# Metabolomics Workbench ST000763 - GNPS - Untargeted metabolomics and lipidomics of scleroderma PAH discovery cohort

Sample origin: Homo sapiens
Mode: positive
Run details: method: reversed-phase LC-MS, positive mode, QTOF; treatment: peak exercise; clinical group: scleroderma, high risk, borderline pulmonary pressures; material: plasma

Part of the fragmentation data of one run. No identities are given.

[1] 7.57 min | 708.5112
439.2064,4
495.2648,21
551.3279,30
607.3909,42
663.4543,81
708.5121,100

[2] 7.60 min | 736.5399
74.0990,100
179.0005,62
184.0671,38
663.4736,16
701.5675,95

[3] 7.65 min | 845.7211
184.0733,18
787.6675,100
845.7167,20

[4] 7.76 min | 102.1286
58.0681,7
60.0476,44
60.0841,32
74.0989,4
102.1290,100

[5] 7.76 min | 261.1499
82.9981,12
98.9768,100
99.9778,18
140.0067,53
141.0036,21
141.0314,26
158.9984,11
159.0357,22
160.0037,31
160.0279,72
201.0634,6

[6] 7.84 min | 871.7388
184.0730,17
811.6650,4
813.6827,100
871.7395,33

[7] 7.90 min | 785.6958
184.0736,9
264.2681,10
265.2724,7
587.5952,10
604.6004,6
605.6036,39
623.6155,6
767.6573,100

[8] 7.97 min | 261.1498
98.9780,100
99.9819,10
101.9554,7
140.0002,29
141.0038,23
144.1554,12
159.0319,44
160.0101,12
160.0324,16
177.0767,4
201.0266,23
201.0576,5

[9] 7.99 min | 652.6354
59.0628,11
88.1152,2
100.1097,1
184.0672,1
261.1342,3
263.2414,2
337.2704,1
337.2878,1
339.2867,3
355.2811,8
355.3223,2
379.2882,11
435.3555,1
519.4269,1
565.5581,2
575.5027,6
576.5631,7
603.5793,5
617.5660,2
634.6177,5
635.5897,5
652.6331,100

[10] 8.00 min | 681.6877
59.0631,5
88.1114,13
495.2651,7
496.2588,10
551.3311,7
552.3183,9
552.3395,12
576.5811,6
608.3929,25
664.4561,100
681.6798,36

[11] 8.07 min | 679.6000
59.0634,37
379.2832,2
380.2908,2
382.3106,2
581.5239,2
581.5417,3
602.5009,2
602.5806,10
603.6052,3
630.6060,2
661.6315,2
662.5430,2
668.5831,7
679.5954,100

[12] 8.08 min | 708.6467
88.1133,72
89.1136,3
184.0740,4
262.2554,4
439.2105,10
495.2650,24
551.3266,20
593.5070,9
593.5357,4
603.5903,22
607.4028,28
659.6018,3
660.5156,3
663.4619,47
667.2476,20
691.4559,12
708.6497,100

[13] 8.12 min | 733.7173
59.0648,2
88.1138,18
177.1029,2
184.0756,16
264.2694,2
313.2696,3
342.3108,2
392.2937,4
420.3199,2
553.4821,3
579.5338,2
592.5798,1
628.5876,7
628.6104,2
733.7199,100

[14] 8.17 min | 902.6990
184.0734,10
719.6226,1
815.6966,15
843.6131,3
844.6797,1
902.6957,100

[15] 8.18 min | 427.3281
118.9237,4
162.9478,8
185.1170,4
222.0217,6
264.2734,7
295.2044,6
418.3235,37
427.3270,100

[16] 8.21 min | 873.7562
184.0738,13
815.6979,100
873.7488,21

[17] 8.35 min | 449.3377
59.0638,60
449.3409,100

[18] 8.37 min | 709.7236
59.0630,1
88.1141,23
264.2670,2
552.3440,1
586.6069,1
592.5902,2
604.5993,7
604.6197,4
610.6089,4
622.5878,2
622.6129,2
664.4505,1
664.4656,1
709.7139,100

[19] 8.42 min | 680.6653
59.0630,13
264.2684,1
381.2997,2
383.3153,2
463.3768,1
495.2635,2
519.4378,1
551.3293,3
604.5999,3
607.3904,4
622.6112,1
662.6506,1
663.4526,14
680.6664,100

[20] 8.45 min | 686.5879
385.3298,16
635.3566,1
651.5908,13
669.6040,9
686.5814,100

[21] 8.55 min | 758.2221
147.0642,2
184.0732,5
207.0306,1
221.0857,3
281.0511,16
295.1028,1
326.9673,1
341.0179,7
355.0698,5
369.1228,1
415.0342,4
429.0895,9
503.1083,12
741.1830,1
741.5274,1
758.2205,100

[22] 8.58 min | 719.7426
88.1135,23
184.0751,4
207.0949,1
282.2780,8
283.2839,7
339.2852,5
339.2990,3
340.2880,8
370.3640,2
579.5258,3
589.4545,3
600.5877,2
604.5404,2
618.6118,2
632.6112,3
632.6301,3
632.6524,6
633.6234,3
651.6487,5
701.6948,3
702.4993,2
719.7365,100

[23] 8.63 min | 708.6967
59.0633,10
88.1121,7
369.3466,2
385.3327,2
386.3493,3
387.3468,4
495.2596,3
551.3230,2
593.5132,7
607.3915,5
607.6125,2
645.6422,4
650.6381,3
663.4196,2
663.4493,6
663.4785,2
663.6368,2
667.2747,2
667.3430,3
673.5496,3
691.4949,2
708.6972,100

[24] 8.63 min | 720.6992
59.0631,8
184.0759,3
579.5351,56
601.5935,3
605.5496,13
618.6097,2
619.6229,9
644.6332,3
685.6930,3
703.4668,2
720.6967,100

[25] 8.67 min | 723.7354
88.1138,27
264.2695,2
369.3504,2
370.3540,3
608.5636,1
618.6176,14
624.6281,1
636.6319,6
723.7327,100

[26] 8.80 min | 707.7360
59.0624,4
88.1136,30
102.1278,3
338.2807,5
378.2500,3
409.3640,3
592.5702,6
620.6249,5
620.6450,5
630.5306,17
644.6352,7
647.5394,4
647.5779,3
648.5582,6
662.6746,3
667.2438,6
671.7081,6
672.5888,14
672.6304,5
690.6085,9
690.6617,4
707.7385,100

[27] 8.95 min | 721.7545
59.0625,2
88.1131,32
184.0750,2
397.2693,5
451.2228,7
580.5405,14
606.5614,2
634.6488,15
658.6642,4
676.6415,1
686.6059,3
686.6327,2
721.7523,100

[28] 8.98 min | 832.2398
184.0726,2
221.0844,4
266.9997,1
281.0514,7
341.0170,2
355.0690,23
415.0360,2
429.0881,4
503.1067,4
577.1273,2
815.2087,1
832.2372,100

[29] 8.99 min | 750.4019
709.3804,100
750.4061,16

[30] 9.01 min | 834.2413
149.0589,1
184.0726,4
221.0869,3
281.0522,4
282.0533,2
283.0483,3
295.0971,1
341.0239,1
343.0247,1
355.0716,12
356.0679,4
357.0690,9
402.9955,1
416.0340,2
417.0352,1
429.0987,1
430.0901,2
431.0848,2
504.1098,1
505.1046,2
817.2126,2
834.2403,100

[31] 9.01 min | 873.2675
59.0628,6
184.0721,2
185.0709,2
786.5551,1
786.5922,11
786.6275,2
813.4760,5
814.5762,2
815.6884,2
873.2647,100

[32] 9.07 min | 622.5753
263.2361,4
268.3007,54
282.3110,6
286.3148,9
321.2793,81
325.3115,66
354.3766,21
587.5938,9
604.6333,67
605.5245,5
605.6189,15
605.6433,5
622.5812,100

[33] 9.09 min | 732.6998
88.1135,13
133.0830,1
184.0733,3
369.3514,1
370.3571,3
371.3598,2
435.3896,1
547.3363,1
646.6487,1
697.5675,1
697.5942,1
697.6154,1
715.5897,1
732.6982,100

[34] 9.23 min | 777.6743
59.0637,5
88.1138,3
184.0696,3
292.2948,3
310.3034,3
387.2484,3
640.6043,2
640.6354,7
641.6287,31
660.6647,9
676.6646,8
681.6268,5
717.4358,2
717.4655,3
717.5684,2
759.5979,2
759.6623,3
759.7460,3
760.7117,6
760.7639,4
775.2121,2
777.6652,100

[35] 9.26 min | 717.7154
59.0634,16
60.0641,2
60.0829,5
88.1148,2
184.0724,4
259.2042,2
283.2832,1
360.3505,1
459.2989,2
573.5232,1
640.6174,4
640.6552,1
658.6328,1
699.5864,1
717.7067,100

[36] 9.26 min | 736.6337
59.0630,2
179.0007,6
369.3543,2
431.2844,13
433.2615,4
435.3609,2
437.3635,11
439.3793,16
449.2991,2
463.3813,8
495.4461,2
519.4442,6
547.4824,2
549.5013,4
575.5049,8
603.5358,8
683.5620,4
701.5745,31
718.5939,3
718.6191,2
719.5818,7
736.6346,100

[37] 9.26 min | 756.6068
184.0726,2
337.2437,12
365.1313,1
397.2960,1
696.5852,18
721.6517,1
756.6048,100

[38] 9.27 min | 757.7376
100.1133,20
184.0734,4
282.2813,2
337.2436,8
338.2430,9
590.4281,2
669.5524,3
696.5724,4
697.5923,31
698.4810,3
739.6357,2
740.5342,6
757.7410,100

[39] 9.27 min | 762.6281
184.0747,14
343.2641,5
439.3771,7
463.3790,41
465.3926,52
467.4100,35
489.3904,9
491.4111,13
517.4232,36
519.4349,6
545.4579,36
573.4923,17
601.5190,41
680.6180,100
702.6019,6
727.6179,7
745.6340,15

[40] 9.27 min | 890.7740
261.2243,4
573.4904,14
575.5042,7
576.5027,6
577.5141,20
590.4854,3
591.4949,7
592.5035,4
593.5052,8
599.5046,15
601.5165,3
603.5385,4
616.4996,6
617.5064,9
837.7311,7
855.7449,71
873.7177,3
873.7532,8
890.7713,100

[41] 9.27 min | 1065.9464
113.1328,6
149.0267,19
279.1600,10
282.2833,16
310.3227,11
391.2855,100
639.3126,19
640.6217,65
669.6087,37
675.6654,68
1000.7969,5
1006.7980,14
1048.8574,49
1048.9031,10
1065.9528,56

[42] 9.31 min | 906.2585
207.0338,1
221.0844,3
266.9992,1
281.0529,4
295.1044,1
341.0191,5
355.0703,13
415.0372,1
429.0894,18
503.1099,2
889.2346,1
906.2587,100

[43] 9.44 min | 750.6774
88.1131,100
451.3738,7
453.3949,5
477.3943,6
549.4866,5
550.5634,5
715.5850,11
715.6340,7
715.7445,5
732.7227,7

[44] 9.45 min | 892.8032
323.0953,7
575.3807,14
575.5027,57
577.5169,37
592.5028,5
593.5078,13
596.4722,5
597.4747,7
598.4952,6
599.4893,5
601.5162,27
603.5341,47
618.5099,5
619.5217,10
827.6576,41
839.7479,6
845.6553,4
857.7380,100
875.7184,22
875.7670,16

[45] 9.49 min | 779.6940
221.0480,12
222.0482,7
462.2933,5
473.3322,9
474.3325,19
726.6147,11
744.6237,100
762.6336,10

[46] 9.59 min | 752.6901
88.1133,12
361.2743,4
392.2923,1
439.3772,1
453.3956,5
465.4038,1
467.4003,3
479.4021,2
481.4250,4
493.4290,4
507.4450,4
509.4570,2
521.4607,2
535.4714,7
549.4951,2
563.4951,2
563.5118,1
577.5096,1
611.5479,1
735.4825,1
735.7209,1
752.6849,100

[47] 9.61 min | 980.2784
207.0331,1
221.0847,3
281.0511,7
291.2326,1
295.1027,1
341.0177,3
355.0705,7
415.0357,2
429.0891,11
503.1075,9
655.4926,2
963.2537,2
963.7255,22
980.2758,100

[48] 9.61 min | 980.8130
291.2322,7
655.4916,11
963.7273,100

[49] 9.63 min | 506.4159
88.1139,35
116.1445,100
471.2465,9
506.4201,13

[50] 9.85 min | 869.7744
337.2739,9
547.4711,44
548.4744,77
569.4564,6
570.4595,11
571.4717,28
572.4753,57
573.4877,31
574.4905,56
575.5026,39
576.5062,72
595.4694,21
596.4757,51
597.4868,12
598.4899,33
599.5014,7
600.5029,18
601.5176,8
602.5236,22
624.5054,19
834.7031,9
852.7138,100

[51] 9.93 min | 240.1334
84.0817,3
85.0405,31
88.1138,6
114.0290,5
127.0860,58
149.0224,15
155.1054,5
157.0963,3
157.9759,4
164.0686,4
180.9792,25
198.0847,4
198.1055,3
198.1203,4
198.1582,9
240.1363,100

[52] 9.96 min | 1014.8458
88.1137,11
741.3723,1
847.5474,1
847.5793,1
850.7085,4
875.7075,2
877.7458,2
907.6614,1
927.7289,1
929.7411,4
933.6774,1
937.7283,3
949.6831,1
949.7244,2
954.6609,3
954.7004,2
954.7732,3
955.6920,5
996.6752,3
996.9557,2
997.7109,3
1014.8407,100

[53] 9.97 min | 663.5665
217.1951,5
259.2444,4
295.2217,11
369.3518,89
375.2914,6
383.1355,5
439.1970,13
495.2677,26
551.3339,16
562.3909,9
562.4077,10
576.4056,11
607.3873,40
663.5610,100

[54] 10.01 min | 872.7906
261.2212,7
262.2253,6
572.4739,10
573.4841,30
574.4919,67
575.4982,100
576.5082,80
577.5115,87
597.4883,14
598.4918,56
599.4955,75
600.5074,19
601.5106,27
603.5263,5
837.7204,15
855.7347,97

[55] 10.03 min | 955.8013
102.1289,100
103.0887,6
103.1332,14
355.0704,7
357.0670,8
371.0963,4
372.1020,5
598.4974,8
600.5142,5
604.5068,4
684.5405,7
768.6203,9
796.6536,6
797.6312,11
813.6235,5
848.5576,6
881.7615,6
909.7477,12
938.7300,45
938.8513,5
953.7563,5

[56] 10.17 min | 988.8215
133.9846,5
355.0732,6
622.5090,5
903.7390,100
906.7409,13
928.7099,19
928.7448,9
929.6392,7
930.7520,12
971.6675,10
971.7164,6

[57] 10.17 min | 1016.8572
88.1145,8
575.4821,3
877.7151,4
931.7620,2
931.8223,2
955.7173,9
956.7170,29
957.6971,10
957.7271,7
1016.8516,100

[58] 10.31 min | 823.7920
521.4563,7
522.4591,12
523.4716,46
524.4751,78
549.4883,53
550.4910,100
551.5037,10
552.5071,28
577.5189,26
578.5226,62
606.5533,12
806.7258,4

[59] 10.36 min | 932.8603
74.0985,2
102.1289,21
932.8571,100

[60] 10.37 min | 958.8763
102.1287,55
958.8754,100

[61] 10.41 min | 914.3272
608.8571,4
609.8631,42
610.8699,47
611.8756,36
612.8813,21
613.8885,9
914.3211,100

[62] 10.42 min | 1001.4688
100.1129,4
102.1279,100
103.1305,7
896.8569,6
919.2845,6

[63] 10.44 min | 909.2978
563.5104,2
603.5373,2
604.5325,2
604.8309,14
605.8142,2
605.8398,14
606.8400,15
607.8508,12
608.8598,10
609.8663,10
610.8693,6
611.8839,5
612.8936,2
622.4769,1
624.5034,2
626.4977,2
627.5419,2
628.5229,2
629.5502,1
652.6099,1
906.8448,2
909.2861,100
